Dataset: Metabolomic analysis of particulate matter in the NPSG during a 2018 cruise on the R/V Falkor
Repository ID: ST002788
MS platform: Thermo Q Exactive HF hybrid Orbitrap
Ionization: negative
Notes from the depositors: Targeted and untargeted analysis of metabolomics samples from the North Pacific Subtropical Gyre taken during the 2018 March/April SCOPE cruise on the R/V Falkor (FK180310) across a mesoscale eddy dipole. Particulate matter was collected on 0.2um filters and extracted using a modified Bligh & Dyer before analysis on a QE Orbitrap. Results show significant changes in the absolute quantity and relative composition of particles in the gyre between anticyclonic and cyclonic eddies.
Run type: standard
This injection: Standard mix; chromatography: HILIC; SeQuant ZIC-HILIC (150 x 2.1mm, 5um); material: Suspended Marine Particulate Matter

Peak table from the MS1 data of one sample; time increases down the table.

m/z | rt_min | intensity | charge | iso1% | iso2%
191.093 | 0.25 | 1.3e5 | - | - | -
128.034 | 0.25 | 1.1e5 | - | - | -
273.098 | 0.25 | 9.5e4 | - | - | -
60.958 | 0.27 | 1.6e5 | - | - | -
235.119 | 0.27 | 1.2e5 | - | - | -
61.017 | 0.29 | 2.3e5 | - | - | -
89.060 | 0.29 | 1.2e5 | - | - | -
291.145 | 0.29 | 1.2e5 | - | - | -
60.982 | 0.30 | 4.9e5 | - | - | -
241.108 | 0.30 | 1.5e5 | - | - | -
182.955 | 0.30 | 1.3e5 | - | - | -
185.154 | 0.30 | 9.1e4 | - | - | -
61.036 | 0.32 | 2.4e5 | - | - | -
336.328 | 0.32 | 2.3e5 | - | - | -
118.040 | 0.33 | 5.5e5 | - | - | -
171.067 | 0.33 | 4.9e5 | - | - | -
100.039 | 0.33 | 3.0e5 | - | - | -
119.060 | 0.33 | 1.8e5 | - | - | -
61.004 | 0.35 | 2.0e5 | - | - | -
129.091 | 0.35 | 1.2e5 | - | - | -
275.114 | 0.38 | 1.4e5 | - | - | -
335.172 | 0.38 | 9.9e4 | - | - | -
257.103 | 0.38 | 9.6e4 | - | - | -
227.388 | 0.40 | 1.4e5 | - | - | -
213.073 | 0.40 | 1.1e5 | - | - | -
201.113 | 0.40 | 1.1e5 | - | - | -
272.884 | 0.41 | 1.8e5 | - | - | -
60.974 | 0.41 | 1.8e5 | - | - | -
113.060 | 0.41 | 1.2e5 | - | - | -
227.128 | 0.43 | 8.8e4 | - | - | -
60.870 | 0.45 | 4.6e5 | - | - | -
347.171 | 0.45 | 1.7e5 | - | - | -
136.076 | 0.45 | 1.2e5 | - | - | -
68.013 | 0.46 | 5.2e5 | - | - | -
111.055 | 0.46 | 4.4e5 | - | - | -
133.051 | 0.46 | 4.1e5 | - | - | -
163.062 | 0.46 | 3.4e5 | - | - | -
114.018 | 0.46 | 2.6e5 | - | - | -
61.017 | 0.46 | 1.7e5 | - | - | -
108.055 | 0.46 | 1.4e5 | - | - | -
72.992 | 0.46 | 1.2e5 | - | - | -
190.073 | 0.46 | 1.1e5 | - | - | -
331.177 | 0.46 | 7.8e4 | - | - | -
110.035 | 0.49 | 2.9e5 | - | - | -
123.901 | 0.49 | 1.6e5 | - | - | -
143.070 | 0.49 | 1.2e5 | - | - | -
275.150 | 0.49 | 9.7e4 | - | - | -
103.039 | 0.49 | 8.6e4 | - | - | -
389.871 | 0.51 | 1.2e5 | - | - | -
115.039 | 0.51 | 1.2e5 | - | - | -
181.958 | 0.53 | 1.1e5 | - | - | -
142.962 | 0.53 | 9.0e4 | - | - | -
72.008 | 0.54 | 2.1e5 | - | - | -
101.023 | 0.54 | 1.6e5 | - | - | -
356.885 | 0.54 | 1.4e5 | - | - | -
233.103 | 0.54 | 1.4e5 | - | - | -
219.124 | 0.54 | 1.1e5 | - | - | -
506.833 | 0.54 | 8.7e4 | - | - | -
227.383 | 0.56 | 1.9e5 | - | - | -
60.974 | 0.56 | 1.4e5 | - | - | -
60.869 | 0.57 | 5.3e5 | - | - | -
495.835 | 0.57 | 1.1e5 | - | - | -
61.003 | 0.59 | 2.3e5 | - | - | -
227.128 | 0.62 | 1.4e5 | - | - | -
335.172 | 0.62 | 1.3e5 | - | - | -
61.009 | 0.64 | 1.5e5 | - | - | -
192.911 | 0.64 | 7.9e4 | - | - | -
137.035 | 0.65 | 9.8e4 | - | - | -
187.061 | 0.65 | 9.3e4 | - | - | -
155.070 | 0.67 | 1.1e5 | - | - | -
60.979 | 0.68 | 1.9e5 | - | - | -
144.056 | 0.68 | 1.3e5 | - | - | -
286.923 | 0.68 | 1.3e5 | - | - | -
61.027 | 0.70 | 2.6e5 | - | - | -
61.011 | 0.70 | 1.5e5 | - | - | -
227.201 | 0.70 | 1.3e5 | - | - | -
146.035 | 0.70 | 1.1e5 | - | - | -
133.040 | 0.70 | 1.0e5 | - | - | -
101.060 | 0.71 | 2.3e5 | - | - | -
215.074 | 0.71 | 9.3e4 | - | - | -
241.108 | 0.71 | 8.6e4 | - | - | -
156.942 | 0.73 | 8.1e4 | - | - | -
135.970 | 0.75 | 2.5e5 | - | - | -
85.028 | 0.75 | 1.9e5 | - | - | -
129.018 | 0.75 | 1.9e5 | - | - | -
185.154 | 0.75 | 1.0e5 | - | - | -
227.378 | 0.78 | 1.8e5 | - | - | -
105.959 | 0.78 | 1.6e5 | - | - | -
142.962 | 0.78 | 1.5e5 | - | - | -
141.965 | 0.78 | 8.6e4 | - | - | -
257.939 | 0.78 | 8.1e4 | - | - | -
250.920 | 0.79 | 1.5e5 | - | - | -
60.974 | 0.79 | 1.4e5 | - | - | -
378.873 | 0.79 | 1.1e5 | - | - | -
61.017 | 0.81 | 4.4e5 | - | - | -
85.998 | 0.86 | 3.5e5 | - | - | -
391.198 | 0.86 | 9.0e4 | - | - | -
121.028 | 0.87 | 9.9e4 | - | - | -
60.979 | 0.89 | 1.3e5 | - | - | -
213.073 | 0.89 | 1.1e5 | - | - | -
